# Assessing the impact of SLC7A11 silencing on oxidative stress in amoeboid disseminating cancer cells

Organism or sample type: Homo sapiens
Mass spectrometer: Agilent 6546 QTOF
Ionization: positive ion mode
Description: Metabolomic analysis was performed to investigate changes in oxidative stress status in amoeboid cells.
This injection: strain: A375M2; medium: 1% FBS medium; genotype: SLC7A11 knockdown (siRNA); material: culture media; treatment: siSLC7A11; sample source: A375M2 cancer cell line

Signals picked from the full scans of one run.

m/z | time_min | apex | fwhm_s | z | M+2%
438.151 | 8.89 | 3.2e4 | 9 | 1 | -
302.147 | 8.89 | 1.1e4 | 4 | - | -
422.174 | 8.89 | 1.1e4 | 9 | 1 | -
566.841 | 8.89 | 6.6e3 | 23 | - | -
614.113 | 8.89 | 6.5e3 | 6 | - | -
126.061 | 8.91 | 4.0e4 | 10 | - | -
316.209 | 8.91 | 2.2e4 | 5 | - | -
209.127 | 8.91 | 1.7e4 | 5 | - | -
255.132 | 8.91 | 7.2e3 | 5 | - | -
330.163 | 8.91 | 6.2e3 | 7 | - | -
324.129 | 8.91 | 6.1e3 | 5 | - | -
225.121 | 8.92 | 1.1e4 | 8 | - | -
115.085 | 8.92 | 9.8e3 | 8 | - | -
680.275 | 8.92 | 9.3e3 | 8 | 1 | -
198.111 | 8.92 | 8.3e3 | 12 | - | -
152.069 | 8.92 | 8.0e3 | 9 | - | -
277.114 | 8.92 | 6.8e3 | 7 | - | -
411.035 | 8.92 | 6.6e3 | 9 | - | -
152.996 | 8.92 | 6.1e3 | 9 | - | -
479.022 | 8.94 | 3.4e4 | 9 | 1 | -
787.308 | 8.94 | 3.1e4 | 5 | 1 | 12
721.145 | 8.94 | 2.8e4 | 7 | 1 | 11
815.308 | 8.94 | 2.7e4 | 5 | 1 | 11
441.064 | 8.94 | 2.5e4 | 8 | 1 | -
303.069 | 8.94 | 2.1e4 | 6 | 1 | -
113.070 | 8.94 | 1.7e4 | 5 | - | -
169.096 | 8.94 | 1.5e4 | 8 | - | -
197.362 | 8.94 | 1.3e4 | 7 | 3 | -
1073.398 | 8.94 | 1.3e4 | 6 | 1 | -
737.112 | 8.94 | 1.2e4 | 7 | 1 | -
197.378 | 8.94 | 9.7e3 | 7 | 3 | -
771.331 | 8.94 | 9.7e3 | 6 | 1 | -
108.080 | 8.94 | 8.9e3 | 8 | - | -
312.108 | 8.94 | 8.3e3 | 7 | - | -
913.074 | 8.94 | 7.7e3 | 7 | 1 | -
803.275 | 8.94 | 7.5e3 | 5 | - | -
979.236 | 8.94 | 7.3e3 | 5 | 1 | -
182.104 | 8.94 | 7.1e3 | 8 | - | -
170.079 | 8.94 | 6.9e3 | 8 | - | -
125.070 | 8.94 | 6.7e3 | 6 | - | -
